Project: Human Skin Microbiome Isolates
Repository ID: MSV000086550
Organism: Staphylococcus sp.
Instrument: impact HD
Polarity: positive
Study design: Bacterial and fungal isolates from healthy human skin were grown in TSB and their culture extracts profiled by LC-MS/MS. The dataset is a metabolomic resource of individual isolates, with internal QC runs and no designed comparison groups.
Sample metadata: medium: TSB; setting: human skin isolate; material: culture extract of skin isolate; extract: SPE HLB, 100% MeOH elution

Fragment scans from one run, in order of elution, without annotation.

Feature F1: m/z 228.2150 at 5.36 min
MAIN PEAKS [> 15 %]: 228.2148 | OTHER PEAKS [≤ 15 %]: 102.0614	88.0428	181.0760	125.0437	148.0643	116.0785	103.0634	113.9566

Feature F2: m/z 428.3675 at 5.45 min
MAIN PEAKS [> 15 %]: 309.2664	310.2708 | OTHER PEAKS [≤ 15 %]: 428.3702	311.2737	97.0704	109.0710	121.0736	129.0747	135.0923	84.0517	95.0559	327.2782	247.2276	223.0313

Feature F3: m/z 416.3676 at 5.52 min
MAIN PEAKS [> 15 %]: 297.2664	283.2496	298.2706	284.2545 | OTHER PEAKS [≤ 15 %]: 95.0538	416.3635	81.0359	70.0292	299.2718	358.2281

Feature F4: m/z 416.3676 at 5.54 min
MAIN PEAKS [> 15 %]: 283.2505	297.2662	284.2549	298.2704 | OTHER PEAKS [≤ 15 %]: 416.3678	285.2573	299.2740

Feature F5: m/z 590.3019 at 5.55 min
MAIN PEAKS [> 15 %]: 311.2828	312.2868 | OTHER PEAKS [≤ 15 %]: 547.2950	244.0677	510.3397	164.1039	511.3408	313.2896	263.1254	559.0064

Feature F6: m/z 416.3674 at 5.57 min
MAIN PEAKS [> 15 %]: 283.2505	297.2663	298.2710	284.2532 | OTHER PEAKS [≤ 15 %]: 416.3661	285.2562	299.2696	136.9045

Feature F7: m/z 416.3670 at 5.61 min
MAIN PEAKS [> 15 %]: 283.2510	297.2675	284.2545 | OTHER PEAKS [≤ 15 %]: 298.2697	285.2595	132.0721	414.2877	95.0547	416.3627	311.2785	251.0309

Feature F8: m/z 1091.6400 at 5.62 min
MAIN PEAKS [> 15 %]: 1091.6438	622.0259	402.1633	501.2356	653.3013	784.3956 | OTHER PEAKS [≤ 15 %]: 602.2867	289.0724	498.2664	403.1683	584.2747	671.3064	374.1655	294.1667

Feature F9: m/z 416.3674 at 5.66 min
MAIN PEAKS [> 15 %]: 311.2828	132.0757	312.2858	416.3655 | OTHER PEAKS [≤ 15 %]: 251.0304	114.0626	150.0878	283.2498	133.0803	88.0432	313.2863	297.2676	307.1012	284.2536

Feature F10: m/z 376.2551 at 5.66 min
MAIN PEAKS [> 15 %]: 145.0762	159.0931	119.0580	117.0422	86.0272 | OTHER PEAKS [≤ 15 %]: 131.0587	146.0802	160.0976	120.0613	376.2568	157.0778	185.1108	171.0957	129.0418

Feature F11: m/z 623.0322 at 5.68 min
MAIN PEAKS [> 15 %]: 540.0037	623.0316	477.9852	558.0143	393.9628	475.9885	455.9826 | OTHER PEAKS [≤ 15 %]: 415.9652	413.9701	331.9431	541.0067	351.9506	289.9311	457.9769

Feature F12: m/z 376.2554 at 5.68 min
MAIN PEAKS [> 15 %]: 145.0763	119.0576	159.0933	117.0419	146.0797	86.0272	131.0583 | OTHER PEAKS [≤ 15 %]: 120.0613	185.1124	376.2562	171.0933	157.0751	91.0215	160.0965

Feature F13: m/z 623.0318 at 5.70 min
MAIN PEAKS [> 15 %]: 540.0037	623.0318	477.9851	558.0154	475.9890	393.9638	455.9821 | OTHER PEAKS [≤ 15 %]: 413.9707	415.9666	331.9436	351.9510	541.0071	457.9778	289.9308

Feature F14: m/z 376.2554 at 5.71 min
MAIN PEAKS [> 15 %]: 145.0762	119.0578	159.0935	117.0416	131.0585	86.0271 | OTHER PEAKS [≤ 15 %]: 146.0789	185.1120	120.0608	160.0960	115.0257	129.0430	376.2511	91.0228

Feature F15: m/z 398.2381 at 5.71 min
MAIN PEAKS [> 15 %]: 398.2373 | OTHER PEAKS [≤ 15 %]: 283.2478	297.2623	117.0412

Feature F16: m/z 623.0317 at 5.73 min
MAIN PEAKS [> 15 %]: 540.0039	623.0317	477.9847	558.0156	393.9634	475.9893	455.9827 | OTHER PEAKS [≤ 15 %]: 413.9699	415.9654	331.9436	351.9507	541.0055	289.9305	457.9792

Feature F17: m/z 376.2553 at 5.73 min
MAIN PEAKS [> 15 %]: 145.0761	119.0578	159.0932	117.0424	131.0598	86.0279 | OTHER PEAKS [≤ 15 %]: 146.0798	160.0979	185.1094	120.0617	376.2543	171.0957	157.0802	118.0447

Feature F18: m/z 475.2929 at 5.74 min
MAIN PEAKS [> 15 %]: 251.0316	307.0983	363.1625	308.1013	364.1654	252.0352 | OTHER PEAKS [≤ 15 %]: 195.0611	147.0907	309.1027	311.2826	269.0430	174.9951	299.0437

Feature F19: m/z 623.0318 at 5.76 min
MAIN PEAKS [> 15 %]: 540.0033	623.0316	477.9846	558.0151	475.9895	393.9625	455.9830	413.9705 | OTHER PEAKS [≤ 15 %]: 415.9662	331.9444	351.9499	541.0059	457.9781	289.9306

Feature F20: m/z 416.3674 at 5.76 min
MAIN PEAKS [> 15 %]: 132.0757	311.2825	312.2852	150.0875 | OTHER PEAKS [≤ 15 %]: 416.3668	114.0626	133.0781	70.0302	313.2892	88.0424	297.2665	119.0582

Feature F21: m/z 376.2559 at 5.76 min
MAIN PEAKS [> 15 %]: 145.0766	119.0576	159.0943	117.0428 | OTHER PEAKS [≤ 15 %]: 146.0810	120.0617	131.0582	145.0402	376.2549	204.1552	91.0230	86.0265	160.0981	118.0417

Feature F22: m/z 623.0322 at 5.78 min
MAIN PEAKS [> 15 %]: 540.0036	623.0314	477.9854	558.0150	475.9901	393.9638	455.9822 | OTHER PEAKS [≤ 15 %]: 413.9711	415.9658	331.9443	351.9512	541.0051	289.9312	457.9781

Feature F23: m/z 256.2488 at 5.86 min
MAIN PEAKS [> 15 %]: 256.2482 | OTHER PEAKS [≤ 15 %]: 88.0434	102.0604	116.0784	74.0263	130.0956	158.1288	144.1124	97.0713	114.0641

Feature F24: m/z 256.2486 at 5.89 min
MAIN PEAKS [> 15 %]: 256.2475 | OTHER PEAKS [≤ 15 %]: 102.0621	88.0428	74.0242	81.0374	107.0532

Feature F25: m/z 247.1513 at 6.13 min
MAIN PEAKS [> 15 %]: 124.0599	120.0518 | OTHER PEAKS [≤ 15 %]: 98.0301	148.0607	165.0907	154.0487	107.0308	83.0284	84.0135

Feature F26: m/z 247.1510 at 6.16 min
MAIN PEAKS [> 15 %]: 124.0599	148.0629 | OTHER PEAKS [≤ 15 %]: 120.0525	165.0900	107.0306	154.0512	98.0287	83.0278	103.0236	172.0935

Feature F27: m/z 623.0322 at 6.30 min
MAIN PEAKS [> 15 %]: 540.0035	623.0316	477.9840	558.0152	393.9637	475.9893	455.9838	413.9704	415.9658 | OTHER PEAKS [≤ 15 %]: 331.9434	541.0074	351.9512	289.9294	457.9788

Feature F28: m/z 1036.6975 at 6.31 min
MAIN PEAKS [> 15 %]: 685.4506	1036.6959	455.2808	227.1579	342.1930	483.3390	686.4559	699.4653	596.4266	370.2511	352.2388	199.1631	1018.6827	456.2839

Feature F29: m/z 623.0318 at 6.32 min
MAIN PEAKS [> 15 %]: 540.0039	623.0323	477.9850	558.0150	475.9901	393.9633	455.9828	413.9706 | OTHER PEAKS [≤ 15 %]: 415.9669	331.9448	351.9507	541.0062	289.9307	457.9795

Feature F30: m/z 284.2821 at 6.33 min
MAIN PEAKS [> 15 %]: 284.2812 | OTHER PEAKS [≤ 15 %]: 102.0604	116.0798	130.0957	88.0439	135.0910	69.0353
